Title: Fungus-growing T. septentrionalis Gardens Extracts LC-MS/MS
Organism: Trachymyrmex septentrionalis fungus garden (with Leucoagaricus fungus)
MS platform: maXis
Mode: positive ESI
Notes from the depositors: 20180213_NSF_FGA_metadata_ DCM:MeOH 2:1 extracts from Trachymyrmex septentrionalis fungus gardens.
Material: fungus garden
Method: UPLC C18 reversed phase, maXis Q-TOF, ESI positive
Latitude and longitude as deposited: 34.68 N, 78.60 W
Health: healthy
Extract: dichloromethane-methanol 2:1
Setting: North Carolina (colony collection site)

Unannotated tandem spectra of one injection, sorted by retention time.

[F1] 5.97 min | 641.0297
#1 181.0846;59
#2 240.0091;39
#3 242.1553;32
#4 245.0918;33
#5 252.1434;42
#6 256.1205;28
#7 272.1984;40
#8 312.1179;31
#9 335.1487;40
#10 337.2201;36
#11 339.0092;35
#12 344.1535;40
#13 350.7583;64
#14 360.1339;45
#15 369.1573;59
#16 392.2053;27
#17 393.1412;43
#18 400.6655;41
#19 404.6586;47
#20 408.2382;39
#21 420.2443;40
#22 429.2636;47
#23 431.0867;41
#24 439.2487;31
#25 454.2864;35
#26 467.2151;40
#27 467.2629;27
#28 473.7047;45
#29 478.0030;56
#30 522.7448;41
#31 523.0355;39
#32 589.2018;31
#33 601.9875;100
#34 603.0054;60
#35 604.9638;27
#36 637.9669;29

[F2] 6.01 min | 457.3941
#1 111.0490;12
#2 116.0678;24
#3 129.0439;14
#4 129.0598;15
#5 142.0494;10
#6 144.0675;10
#7 153.0632;6
#8 158.0821;7
#9 163.0196;13
#10 172.9600;13
#11 206.0581;12
#12 208.8509;11
#13 211.1259;7
#14 221.1167;13
#15 222.0803;15
#16 229.1366;10
#17 237.1346;9
#18 244.8877;9
#19 260.0846;8
#20 266.8786;13
#21 278.2790;15
#22 302.9260;7
#23 320.2308;6
#24 321.9914;10
#25 333.1414;8
#26 340.2386;9
#27 350.0237;10
#28 355.3134;7
#29 357.1872;9
#30 376.0674;8
#31 378.1790;7
#32 380.3069;38
#33 398.3306;33
#34 414.9772;10
#35 455.2913;7
#36 457.3891;100

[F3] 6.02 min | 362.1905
#1 109.0864;8
#2 118.0749;9
#3 129.0750;8
#4 132.0826;6
#5 143.0565;8
#6 144.0760;10
#7 156.0794;8
#8 161.0846;8
#9 185.0563;6
#10 200.0302;11
#11 205.1411;8
#12 212.1171;3
#13 218.1024;12
#14 227.0750;6
#15 229.1299;8
#16 232.1114;14
#17 232.7822;8
#18 242.1053;6
#19 244.1246;9
#20 245.1148;8
#21 247.1406;5
#22 256.8574;8
#23 264.0634;7
#24 270.1402;5
#25 276.8869;3
#26 292.1675;7
#27 301.2400;8
#28 319.0864;12
#29 319.1654;7
#30 320.2008;10
#31 321.1780;7
#32 322.2266;6
#33 328.9102;8
#34 342.1094;9
#35 360.1260;5
#36 362.1876;100

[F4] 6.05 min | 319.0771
#1 103.0527;3
#2 105.0727;2
#3 111.1255;4
#4 121.8472;2
#5 126.0455;5
#6 126.0626;4
#7 127.0513;28
#8 128.0626;12
#9 129.0656;3
#10 130.0745;3
#11 133.0994;3
#12 144.0555;3
#13 145.0636;11
#14 146.0638;6
#15 147.0815;3
#16 147.1129;2
#17 148.0294;3
#18 155.0598;100
#19 156.0654;12
#20 159.1114;2
#21 173.1316;2
#22 180.0974;2
#23 184.8393;2
#24 185.1339;3
#25 190.9899;3
#26 191.0150;4
#27 191.9992;3
#28 217.1548;3
#29 245.0899;2
#30 257.0720;4
#31 259.1642;2
#32 273.1313;2
#33 274.2414;2
#34 302.2308;2
#35 309.9035;3
#36 319.0784;3

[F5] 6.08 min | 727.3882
#1 155.0827;60
#2 211.1494;66
#3 262.8951;51
#4 283.1223;62
#5 299.2527;85
#6 328.2886;59
#7 341.1987;65
#8 351.2263;47
#9 357.7805;58
#10 359.1395;67
#11 363.1814;72
#12 383.1671;40
#13 387.1989;53
#14 388.1749;60
#15 401.0360;46
#16 407.1969;66
#17 419.1061;38
#18 421.1849;51
#19 427.0059;40
#20 463.2383;50
#21 467.0959;49
#22 467.1836;44
#23 467.2524;40
#24 537.5068;42
#25 539.4800;47
#26 540.4670;37
#27 544.0490;51
#28 551.2040;37
#29 554.0861;61
#30 588.1293;100
#31 597.3129;52
#32 614.3099;40
#33 669.0961;48
#34 671.2682;44
#35 690.4146;55
#36 709.0697;37

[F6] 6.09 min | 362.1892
#1 102.0984;9
#2 118.0750;10
#3 119.0524;5
#4 125.0399;3
#5 141.0913;9
#6 166.9925;6
#7 194.0876;6
#8 221.1533;6
#9 232.1001;7
#10 233.0202;5
#11 234.0231;3
#12 243.0943;10
#13 244.0873;9
#14 244.1148;5
#15 244.7910;5
#16 245.1096;7
#17 246.0808;5
#18 246.1365;32
#19 246.9644;5
#20 247.1398;7
#21 256.1343;4
#22 260.9578;6
#23 262.1349;3
#24 271.1297;7
#25 319.1997;6
#26 360.3515;6
#27 362.1930;100

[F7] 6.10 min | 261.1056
#1 124.0217;11
#2 151.0304;100
#3 152.0277;14
#4 160.0956;5
#5 166.9584;9
#6 167.0952;10
#7 168.9832;5
#8 179.0224;67
#9 179.0956;6
#10 181.0411;10
#11 193.1525;10
#12 198.9618;10
#13 201.0340;6
#14 202.0641;12
#15 204.0921;9
#16 215.0870;7
#17 244.2094;17

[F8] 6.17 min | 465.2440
#1 114.0566;11
#2 133.0620;7
#3 133.1062;5
#4 167.0763;4
#5 168.8500;9
#6 173.0214;7
#7 173.1220;5
#8 198.9428;9
#9 199.1449;7
#10 215.0279;8
#11 230.9573;6
#12 251.1059;3
#13 266.1355;6
#14 275.1942;4
#15 277.0741;4
#16 284.0233;3
#17 299.0877;3
#18 315.2111;6
#19 327.2905;13
#20 329.8993;5
#21 344.8253;5
#22 353.1930;3
#23 367.2082;5
#24 385.2692;4
#25 406.2018;2
#26 411.0470;5
#27 418.3013;5
#28 426.1551;4
#29 451.2528;5
#30 465.2472;100

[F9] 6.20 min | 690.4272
#1 148.0705;43
#2 150.0485;45
#3 165.0935;42
#4 175.0928;48
#5 244.1022;33
#6 277.2175;39
#7 299.2731;35
#8 301.1959;39
#9 303.1878;38
#10 318.8446;55
#11 321.2496;70
#12 324.2099;34
#13 333.1460;48
#14 339.1528;37
#15 367.1618;33
#16 391.0220;44
#17 428.2210;44
#18 456.3094;45
#19 478.2351;32
#20 486.3175;36
#21 533.3188;63
#22 536.4731;71
#23 549.4989;39
#24 551.4940;64
#25 576.3654;44
#26 577.3377;100
#27 578.3383;73
#28 578.4832;55
#29 579.3518;37
#30 582.1448;39
#31 586.9798;35
#32 596.0221;40
#33 644.2257;34
#34 646.4246;36
#35 669.0607;49
#36 670.4168;41

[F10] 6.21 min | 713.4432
#1 110.1079;11
#2 155.0121;12
#3 163.1369;10
#4 193.1572;14
#5 195.0070;9
#6 220.1112;14
#7 235.1497;9
#8 240.0743;7
#9 275.1751;9
#10 284.9725;9
#11 288.1279;10
#12 296.2510;9
#13 333.8910;9
#14 371.1679;8
#15 372.2260;8
#16 398.1617;8
#17 403.8404;12
#18 407.2005;14
#19 424.1454;9
#20 429.1082;10
#21 432.2342;10
#22 445.1427;8
#23 447.6530;16
#24 469.2139;9
#25 474.2892;8
#26 479.0449;10
#27 482.2775;8
#28 499.0247;8
#29 501.1339;8
#30 538.5013;9
#31 546.6432;10
#32 591.3593;11
#33 606.2099;8
#34 652.3984;9
#35 711.3831;10
#36 713.4421;100

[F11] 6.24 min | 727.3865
#1 120.9707;17
#2 123.1094;12
#3 133.0818;13
#4 168.8657;9
#5 195.0024;35
#6 268.9097;10
#7 272.9401;9
#8 286.9359;8
#9 299.2726;13
#10 304.1398;12
#11 313.2925;8
#12 314.0688;8
#13 337.1745;9
#14 390.0763;8
#15 400.1393;7
#16 411.2555;8
#17 417.1989;11
#18 419.1351;10
#19 434.1674;9
#20 435.0880;10
#21 441.1617;15
#22 459.1232;15
#23 467.2315;12
#24 481.2882;9
#25 491.2794;11
#26 499.3067;10
#27 513.1871;11
#28 550.2705;12
#29 551.0988;10
#30 551.4911;8
#31 592.3105;8
#32 610.3380;7
#33 622.0200;9
#34 629.0956;10
#35 725.3416;10
#36 727.3945;100

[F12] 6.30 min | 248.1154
#1 111.0410;6
#2 115.0434;9
#3 122.9815;5
#4 123.0052;7
#5 124.0878;9
#6 125.0165;8
#7 133.0946;6
#8 141.0212;13
#9 143.0415;12
#10 144.0518;7
#11 159.0327;11
#12 166.9989;91
#13 168.0011;6
#14 175.0662;7
#15 177.0460;6
#16 184.9799;3
#17 185.0125;40
#18 186.0097;10
#19 191.0875;6
#20 193.0744;19
#21 193.1225;6
#22 203.0214;100
#23 204.0200;7
#24 205.1047;7
#25 205.1201;7
#26 207.0160;6
#27 207.1293;3
#28 208.0232;6
#29 219.1176;20
#30 220.8097;5
#31 221.0128;3
#32 221.0378;11
#33 222.1570;3
#34 223.0259;7
#35 244.0370;4
#36 246.2492;5

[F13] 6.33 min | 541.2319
#1 96.0851;9
#2 125.1387;10
#3 139.0254;8
#4 142.0725;9
#5 142.9374;10
#6 148.0147;8
#7 175.0636;7
#8 225.1087;7
#9 241.1626;10
#10 242.2852;9
#11 244.1040;8
#12 263.1096;7
#13 267.0909;13
#14 285.1003;20
#15 286.0908;8
#16 303.1128;12
#17 313.0774;9
#18 319.1270;7
#19 344.1777;15
#20 369.0357;11
#21 372.1701;7
#22 385.1818;9
#23 399.1574;10
#24 413.1408;17
#25 414.1434;9
#26 414.9864;6
#27 425.1614;10
#28 440.2202;7
#29 478.1866;7
#30 479.2669;31
#31 480.2419;20
#32 481.2649;15
#33 495.2149;18
#34 496.2275;11
#35 507.3834;8
#36 541.2305;100

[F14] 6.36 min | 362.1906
#1 102.0501;6
#2 105.0320;8
#3 107.0453;6
#4 108.0815;6
#5 117.0692;20
#6 118.0667;4
#7 128.0656;5
#8 130.0589;5
#9 133.0863;7
#10 135.0719;5
#11 161.0712;6
#12 163.0709;12
#13 171.1133;4
#14 217.0849;5
#15 217.1006;5
#16 228.0809;5
#17 230.0961;12
#18 234.1350;5
#19 243.0916;5
#20 244.0890;8
#21 244.1136;13
#22 246.1242;12
#23 247.1183;5
#24 256.1063;6
#25 258.1183;3
#26 268.0535;4
#27 270.1044;6
#28 272.1418;5
#29 282.1912;6
#30 289.7805;6
#31 303.1657;4
#32 325.2014;4
#33 330.2849;3
#34 359.2670;5
#35 360.2663;4
#36 362.1928;100

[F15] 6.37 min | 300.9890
#1 95.0817;1
#2 102.0283;1
#3 108.0053;3
#4 122.0032;2
#5 147.1155;1
#6 155.0876;1
#7 165.9777;100
#8 166.9846;8
#9 167.9775;3
#10 183.9831;3
#11 184.9928;1
#12 197.1346;3
#13 197.9447;2
#14 240.1825;1
#15 257.0382;1
#16 267.0007;2
#17 268.0052;4
#18 269.0231;2
#19 270.0103;1
#20 298.3493;2
#21 299.3528;2
#22 300.9902;81

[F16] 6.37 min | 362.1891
#1 105.0345;18
#2 117.0686;30
#3 135.0805;24
#4 136.0697;7
#5 143.0725;6
#6 163.0775;5
#7 168.9941;10
#8 171.0000;9
#9 196.0853;10
#10 198.9541;8
#11 203.1209;10
#12 217.1035;5
#13 229.0984;10
#14 231.0598;8
#15 233.1127;10
#16 239.0767;6
#17 244.0762;7
#18 244.1179;17
#19 245.0986;10
#20 245.1427;7
#21 246.1343;15
#22 247.1331;7
#23 247.1813;6
#24 270.1146;6
#25 272.1386;9
#26 284.1468;9
#27 295.1734;5
#28 314.0934;10
#29 330.0492;7
#30 330.1457;6
#31 332.1237;10
#32 337.1379;6
#33 339.2307;7
#34 353.9874;7
#35 360.0858;4
#36 362.1908;100

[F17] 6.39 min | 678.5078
#1 111.1249;14
#2 137.0206;10
#3 137.1340;22
#4 139.1717;11
#5 142.9384;9
#6 168.1120;9
#7 169.1269;9
#8 199.0292;11
#9 206.1047;9
#10 213.1591;12
#11 249.1743;15
#12 251.1390;10
#13 253.1138;12
#14 255.2081;11
#15 255.8826;14
#16 258.1140;12
#17 270.1493;11
#18 288.1444;11
#19 333.2328;10
#20 348.1071;9
#21 365.1433;21
#22 365.1862;10
#23 393.1513;10
#24 402.2567;12
#25 405.0219;10
#26 410.2013;13
#27 417.2049;11
#28 420.3340;9
#29 435.2145;10
#30 439.2633;9
#31 486.1711;10
#32 523.4583;100
#33 524.4581;15
#34 524.5070;13
#35 535.4788;11
#36 617.3244;11

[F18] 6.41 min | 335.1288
#1 103.0548;16
#2 117.0742;15
#3 121.1107;14
#4 129.0726;32
#5 145.0659;22
#6 176.0199;9
#7 177.0989;11
#8 180.0921;8
#9 191.0774;10
#10 192.1080;7
#11 194.8985;13
#12 195.1348;18
#13 205.0759;9
#14 223.1111;100
#15 224.0971;5
#16 224.1199;25
#17 227.1979;10
#18 245.2361;12
#19 252.1783;10
#20 255.1322;12
#21 277.1936;12
#22 301.1202;13
#23 302.2035;15
#24 333.2565;13

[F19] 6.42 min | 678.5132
#1 95.0799;15
#2 95.0936;15
#3 96.1024;18
#4 105.0405;11
#5 133.0489;14
#6 135.0796;11
#7 142.9519;16
#8 157.0616;17
#9 212.0956;10
#10 227.1664;11
#11 230.1183;10
#12 240.0951;13
#13 250.2213;20
#14 256.1444;10
#15 264.2080;10
#16 292.1895;11
#17 301.1310;10
#18 314.1700;12
#19 335.1140;19
#20 336.1400;13
#21 353.1831;21
#22 355.2191;10
#23 360.7192;10
#24 409.3152;12
#25 438.2503;12
#26 523.4727;100
#27 523.6621;12
#28 524.5007;41
#29 525.4968;18
#30 529.1806;11
#31 535.5819;14
#32 536.4608;13
#33 585.3616;10
#34 593.6594;11
#35 610.3182;10
#36 619.6742;12

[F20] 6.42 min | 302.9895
#1 97.1058;8
#2 105.0820;5
#3 111.1128;6
#4 135.0338;5
#5 145.0556;13
#6 145.0764;8
#7 147.1042;5
#8 151.1364;5
#9 165.0843;8
#10 165.1362;8
#11 165.9753;58
#12 166.9669;8
#13 166.9876;12
#14 167.9604;6
#15 167.9787;10
#16 168.0202;6
#17 176.0520;6
#18 180.0865;7
#19 183.1012;7
#20 203.1489;10
#21 223.0948;10
#22 223.1401;10
#23 224.1274;7
#24 239.1949;5
#25 242.1915;6
#26 243.0586;5
#27 243.2108;5
#28 263.1119;8
#29 267.9794;5
#30 268.0188;7
#31 286.2078;5
#32 300.9109;8
#33 300.9699;58
#34 301.0026;100
#35 301.1627;7
#36 302.9863;23

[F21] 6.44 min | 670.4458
#1 153.0750;10
#2 159.0906;11
#3 159.1154;31
#4 175.0772;24
#5 183.1800;10
#6 187.1088;24
#7 212.0965;10
#8 228.1353;13
#9 231.1649;45
#10 238.2142;19
#11 240.0912;16
#12 256.1278;53
#13 266.2080;100
#14 274.1395;14
#15 284.2238;39
#16 318.2214;11
#17 325.2529;33
#18 326.2417;14
#19 335.2319;48
#20 336.2324;16
#21 353.1786;11
#22 353.2499;37
#23 397.3007;12
#24 404.2014;11
#25 404.2595;38
#26 405.2375;32
#27 422.2678;79
#28 423.2644;18
#29 440.2643;32
#30 440.3021;13
#31 457.3038;12
#32 511.3293;22
#33 511.3687;14
#34 521.3351;17
#35 622.0375;16
#36 652.4460;16

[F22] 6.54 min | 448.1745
#1 105.0688;4
#2 127.1521;10
#3 129.1495;5
#4 131.0689;4
#5 155.0035;8
#6 158.0595;6
#7 162.0244;5
#8 163.0246;5
#9 172.9398;4
#10 173.0863;3
#11 179.0114;9
#12 189.0400;6
#13 197.0886;5
#14 210.0518;6
#15 211.0630;3
#16 231.1123;4
#17 231.9581;5
#18 232.0361;15
#19 264.0630;7
#20 274.0330;3
#21 298.0034;4
#22 300.2546;5
#23 310.0585;4
#24 332.0949;5
#25 335.1921;4
#26 359.1451;5
#27 364.1394;4
#28 378.1394;8
#29 404.1835;100
#30 405.1922;50
#31 407.2053;4
#32 417.1281;6
#33 438.1527;4
#34 445.2512;5
#35 446.3937;3
#36 448.1700;11

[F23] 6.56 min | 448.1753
#1 119.0694;2
#2 150.0880;4
#3 156.0124;4
#4 157.0196;3
#5 166.1690;2
#6 175.1074;3
#7 210.0157;2
#8 210.0578;2
#9 219.1792;3
#10 221.1345;3
#11 227.0808;2
#12 232.0403;6
#13 233.0448;7
#14 248.1194;2
#15 285.0538;3
#16 300.1519;3
#17 321.9267;2
#18 339.1278;3
#19 342.1070;2
#20 359.1311;3
#21 367.2746;2
#22 390.1030;3
#23 395.3000;2
#24 397.1425;3
#25 404.1855;100
#26 405.1892;49
#27 405.2436;3
#28 406.1851;3
#29 406.2274;3
#30 407.1896;2
#31 407.6546;1
#32 438.1575;1
#33 442.2696;2
#34 445.2299;2
#35 446.2366;3
#36 448.1749;36

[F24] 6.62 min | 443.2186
#1 105.0682;20
#2 119.0591;37
#3 133.1056;14
#4 142.0484;12
#5 146.0816;16
#6 147.0325;17
#7 154.9754;12
#8 155.0150;100
#9 169.0657;21
#10 173.1002;16
#11 184.0423;24
#12 185.1115;12
#13 187.1186;11
#14 210.0487;35
#15 211.0649;17
#16 228.0507;36
#17 228.0660;32
#18 248.0339;13
#19 254.1354;12
#20 254.1530;12
#21 259.0626;13
#22 265.1404;12
#23 272.0478;62
#24 272.1495;14
#25 273.0448;13
#26 273.2010;12
#27 312.0018;14
#28 323.2333;13
#29 330.8301;14
#30 341.1245;11
#31 358.2286;12
#32 362.1966;12
#33 382.1559;12
#34 382.2039;86
#35 400.2347;23
#36 404.1939;14

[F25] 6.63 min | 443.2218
#1 100.0373;30
#2 117.0670;9
#3 121.0597;9
#4 127.0626;12
#5 128.0434;12
#6 140.0622;14
#7 141.0553;10
#8 147.0965;10
#9 149.0022;10
#10 152.0836;9
#11 155.0176;100
#12 156.0234;23
#13 158.0880;12
#14 167.1087;14
#15 196.1157;11
#16 205.1603;11
#17 208.1284;9
#18 210.0433;17
#19 211.1420;9
#20 212.0576;13
#21 228.0670;54
#22 229.0416;9
#23 229.1686;9
#24 247.1936;10
#25 255.1745;8
#26 256.0603;10
#27 272.0505;74
#28 273.0474;10
#29 291.1696;10
#30 316.1754;8
#31 339.1099;13
#32 349.1617;22
#33 382.1802;29
#34 384.2403;11
#35 407.1669;9
#36 440.3535;8

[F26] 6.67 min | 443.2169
#1 100.0437;15
#2 109.0632;10
#3 119.0598;17
#4 131.0826;11
#5 133.0737;14
#6 137.1318;12
#7 154.0320;12
#8 155.0139;100
#9 156.0204;15
#10 157.0045;12
#11 157.0207;16
#12 157.0920;10
#13 172.0369;13
#14 179.1090;13
#15 184.0396;26
#16 184.0628;20
#17 187.0912;13
#18 191.0541;11
#19 210.0590;22
#20 211.0664;11
#21 216.0661;10
#22 216.0920;12
#23 217.0866;15
#24 228.0580;19
#25 230.1189;11
#26 231.0138;11
#27 231.1139;13
#28 272.0618;46
#29 274.0662;11
#30 298.1796;15
#31 334.1282;10
#32 346.1213;10
#33 382.1923;24
#34 393.1930;14
#35 399.3315;12
#36 441.2567;21

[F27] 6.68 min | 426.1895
#1 117.0763;11
#2 119.0600;19
#3 131.0799;10
#4 146.1004;8
#5 147.1165;12
#6 155.0167;100
#7 157.0017;10
#8 173.0311;8
#9 184.0264;8
#10 190.1372;12
#11 203.0943;10
#12 206.1035;10
#13 210.0676;10
#14 215.0730;10
#15 243.1205;9
#16 243.9552;9
#17 249.1073;11
#18 254.1532;8
#19 255.1827;12
#20 263.1132;10
#21 265.1342;10
#22 272.0637;20
#23 273.0306;10
#24 283.1434;10
#25 328.1483;8
#26 339.1335;7
#27 342.2374;8
#28 343.1376;8
#29 352.1714;8
#30 357.1761;8
#31 359.1836;9
#32 375.1829;8
#33 385.1080;10
#34 393.1620;15
#35 416.2162;9
#36 424.2463;12

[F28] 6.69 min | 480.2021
#1 105.0676;22
#2 117.0750;29
#3 117.1348;21
#4 141.0682;26
#5 156.0235;36
#6 157.0081;23
#7 173.1356;24
#8 184.0444;83
#9 201.0508;22
#10 210.0327;22
#11 210.0485;40
#12 212.1100;22
#13 215.0552;21
#14 228.0099;30
#15 228.0590;33
#16 229.1000;21
#17 240.0898;32
#18 251.0375;23
#19 262.0620;20
#20 265.0983;33
#21 280.1728;24
#22 297.1247;24
#23 328.0278;22
#24 349.1510;30
#25 356.2030;22
#26 375.1370;24
#27 376.1912;24
#28 382.1930;34
#29 383.2159;20
#30 385.0846;22
#31 393.1581;24
#32 393.1917;33
#33 394.1733;36
#34 404.1785;100
#35 405.1962;28
#36 414.1460;22

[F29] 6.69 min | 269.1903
#1 95.0914;16
#2 105.0673;13
#3 107.0751;9
#4 134.0876;7
#5 142.0655;13
#6 143.0870;9
#7 159.0987;13
#8 171.0751;100
#9 172.0724;11
#10 183.0631;15
#11 184.0773;11
#12 185.0935;7
#13 185.1224;14
#14 186.8191;11
#15 187.1005;5
#16 191.1472;13
#17 194.9863;14
#18 211.1162;5
#19 213.1207;73
#20 213.1611;9
#21 214.1162;9
#22 214.1594;9
#23 217.0335;12
#24 227.1291;8
#25 227.1569;15
#26 235.9967;9
#27 239.1158;7
#28 254.0182;9
#29 254.1618;11
#30 256.8578;6
#31 267.1347;8

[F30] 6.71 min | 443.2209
#1 119.0540;18
#2 119.0673;13
#3 121.0953;16
#4 122.0813;15
#5 135.0832;12
#6 155.0128;100
#7 155.0510;14
#8 155.0819;9
#9 156.0153;9
#10 168.0417;13
#11 173.1360;12
#12 177.0290;16
#13 190.1361;7
#14 196.1287;10
#15 198.0467;10
#16 237.1312;8
#17 250.9311;11
#18 256.9410;7
#19 257.0647;18
#20 263.1584;8
#21 272.0593;52
#22 273.0604;15
#23 286.2578;12
#24 299.2570;8
#25 306.1515;9
#26 308.9210;7
#27 309.1893;13
#28 310.1156;11
#29 323.0851;8
#30 327.2052;8
#31 340.1327;14
#32 361.2924;9
#33 365.2695;7
#34 383.1205;10
#35 400.2195;8
#36 422.3437;14

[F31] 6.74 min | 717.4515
#1 95.0893;38
#2 111.0432;93
#3 115.0733;24
#4 118.0704;26
#5 129.0496;42
#6 129.0976;26
#7 143.0646;100
#8 155.0079;25
#9 155.0464;20
#10 173.0788;25
#11 177.0864;21
#12 193.0920;23
#13 193.1170;40
#14 194.1226;37
#15 194.9961;65
#16 203.0764;20
#17 211.1315;86
#18 229.1418;84
#19 230.1477;26
#20 243.1568;40
#21 284.2564;25
#22 313.2743;34
#23 319.2201;27
#24 339.1957;21
#25 357.1971;23
#26 381.1858;26
#27 421.1647;23
#28 421.2687;22
#29 439.2238;21
#30 443.7522;23
#31 523.4719;53
#32 529.7979;21
#33 549.4993;24
#34 578.5599;23
#35 601.5380;22
#36 713.9316;27

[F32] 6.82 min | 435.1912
#1 105.0298;100
#2 105.0750;20
#3 106.0771;14
#4 150.0384;8
#5 167.9969;19
#6 168.0583;12
#7 169.9896;14
#8 173.0629;7
#9 174.0613;11
#10 206.0368;17
#11 215.0911;23
#12 221.0572;13
#13 246.1398;9
#14 248.0438;19
#15 264.7848;9
#16 297.0755;15
#17 311.2295;10
#18 313.2179;13
#19 319.2629;8
#20 329.1711;18
#21 341.0227;25
#22 357.1649;14
#23 362.0668;8
#24 379.1338;11
#25 396.1589;7
#26 397.2597;13
#27 416.1285;14
#28 417.2123;9
#29 433.3095;20

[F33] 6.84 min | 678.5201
#1 97.0974;7
#2 109.0860;6
#3 110.0948;9
#4 117.0942;8
#5 123.1137;8
#6 124.1094;8
#7 127.0437;8
#8 133.1031;6
#9 135.1186;10
#10 137.1347;9
#11 139.1334;9
#12 151.1928;9
#13 207.1135;8
#14 207.1750;7
#15 207.2072;7
#16 229.0425;7
#17 268.2340;7
#18 299.2358;17
#19 300.2473;10
#20 311.2210;7
#21 320.0516;7
#22 325.1634;7
#23 363.2322;8
#24 409.1974;9
#25 463.1031;8
#26 523.3353;8
#27 523.4660;100
#28 523.5437;22
#29 524.4564;33
#30 524.5229;13
#31 525.4525;10
#32 535.4839;12
#33 536.7132;8
#34 537.4736;8
#35 552.2243;8
#36 652.9340;6

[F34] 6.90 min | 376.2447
#1 115.0714;46
#2 134.0970;29
#3 136.1100;84
#4 143.0845;36
#5 149.0653;29
#6 161.0558;32
#7 164.1127;11
#8 166.0922;37
#9 204.0679;15
#10 204.1019;29
#11 205.0874;24
#12 207.0170;34
#13 210.1832;30
#14 217.1059;23
#15 221.1423;35
#16 245.0830;33
#17 263.1217;29
#18 264.1260;70
#19 294.2125;21
#20 310.1631;24
#21 315.1934;26
#22 316.2422;100
#23 329.2573;29
#24 332.2426;13
#25 334.2217;26
#26 359.1440;23
#27 362.0080;36

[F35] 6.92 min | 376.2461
#1 103.0598;16
#2 131.0830;25
#3 133.0921;13
#4 136.1124;15
#5 157.1066;12
#6 182.0747;14
#7 182.1330;16
#8 185.1313;13
#9 189.1275;16
#10 204.0956;8
#11 215.0940;8
#12 222.0512;17
#13 237.1465;11
#14 245.1109;12
#15 250.0512;13
#16 278.0569;20
#17 284.1675;18
#18 292.0956;11
#19 316.2087;10
#20 321.0979;13
#21 329.2677;14
#22 341.1657;14
#23 343.2328;13
#24 346.1861;13
#25 355.6832;17
#26 369.3500;11
#27 376.2409;100

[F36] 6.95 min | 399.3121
#1 105.0854;79
#2 113.9696;50
#3 115.9425;62
#4 115.9677;55
#5 116.0624;82
#6 117.0717;84
#7 119.0927;86
#8 125.0087;75
#9 156.0909;58
#10 165.1114;64
#11 173.0847;75
#12 173.1238;66
#13 174.1207;38
#14 193.9734;62
#15 203.0809;57
#16 207.0229;60
#17 209.0872;54
#18 210.9670;59
#19 229.1261;48
#20 235.1515;52
#21 247.0065;50
#22 264.2267;55
#23 269.1895;48
#24 279.1611;52
#25 281.0955;45
#26 297.1908;34
#27 333.1839;48
#28 344.1460;42
#29 348.8442;45
#30 349.0827;82
#31 357.2458;38
#32 359.1776;55
#33 359.2308;96
#34 361.1066;40
#35 396.3358;43
#36 397.2567;100

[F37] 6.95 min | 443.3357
#1 111.0265;66
#2 111.0439;86
#3 155.1090;61
#4 163.1429;72
#5 165.0489;100
#6 174.1170;78
#7 177.9965;56
#8 222.0472;66
#9 224.1072;75
#10 247.1407;48
#11 267.0351;75
#12 267.0911;60
#13 272.0612;53
#14 274.0012;36
#15 280.1706;36
#16 292.0569;72
#17 312.2410;45
#18 315.2073;36
#19 331.1385;50
#20 341.1882;51
#21 341.3314;53
#22 360.1645;72
#23 417.9359;28
#24 440.3186;40
#25 441.2419;81
#26 441.2773;70

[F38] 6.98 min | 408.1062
#1 117.0623;8
#2 119.0465;10
#3 129.0744;11
#4 136.0213;11
#5 136.0711;8
#6 138.0743;11
#7 151.0807;77
#8 167.9959;12
#9 170.9120;10
#10 181.1277;11
#11 195.0385;13
#12 195.1188;20
#13 202.0885;8
#14 211.1152;12
#15 220.1590;10
#16 221.1027;11
#17 226.0965;11
#18 227.1386;9
#19 240.1139;11
#20 241.1291;77
#21 241.1656;15
#22 242.1295;100
#23 243.1379;28
#24 244.9550;8
#25 258.0706;8
#26 272.1014;9
#27 281.1521;10
#28 284.0900;9
#29 325.1427;15
#30 346.1843;11
#31 359.1800;9
#32 360.1226;10
#33 380.2621;13
#34 389.2868;11
#35 392.3052;8
#36 406.3845;8

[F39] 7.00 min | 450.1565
#1 107.0462;14
#2 121.0631;6
#3 126.0577;3
#4 133.1118;4
#5 135.0807;100
#6 136.0838;9
#7 141.0762;4
#8 149.0991;4
#9 150.0936;4
#10 166.1478;3
#11 166.9842;5
#12 173.0632;4
#13 173.1347;4
#14 175.0760;3
#15 183.0791;5
#16 187.0999;3
#17 199.0760;3
#18 215.1527;3
#19 225.1056;3
#20 227.1151;9
#21 260.0087;4
#22 261.0064;5
#23 262.0136;3
#24 267.1196;3
#25 269.1426;8
#26 281.1813;3
#27 316.0920;9
#28 317.0719;11
#29 323.2364;3
#30 329.0241;4
#31 356.0975;3
#32 357.1774;3
#33 371.0959;4
#34 375.1358;4
#35 394.0965;12
#36 450.1605;13

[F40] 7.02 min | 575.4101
#1 117.0676;3
#2 123.0200;4
#3 133.0780;4
#4 134.0867;2
#5 135.1225;4
#6 136.0155;3
#7 147.1131;3
#8 156.0327;2
#9 161.1286;3
#10 165.0595;6
#11 182.9749;3
#12 201.1636;5
#13 219.1636;5
#14 234.9140;3
#15 236.0895;4
#16 238.1387;4
#17 245.1463;3
#18 248.9976;4
#19 255.2061;3
#20 257.2302;3
#21 326.2185;3
#22 331.1224;3
#23 332.1876;4
#24 341.1248;3
#25 341.1921;3
#26 375.2559;3
#27 377.2941;3
#28 404.2062;5
#29 467.1606;3
#30 491.2769;3
#31 493.2726;2
#32 516.3331;4
#33 528.1514;4
#34 541.2877;4
#35 573.2377;3
#36 575.4162;100
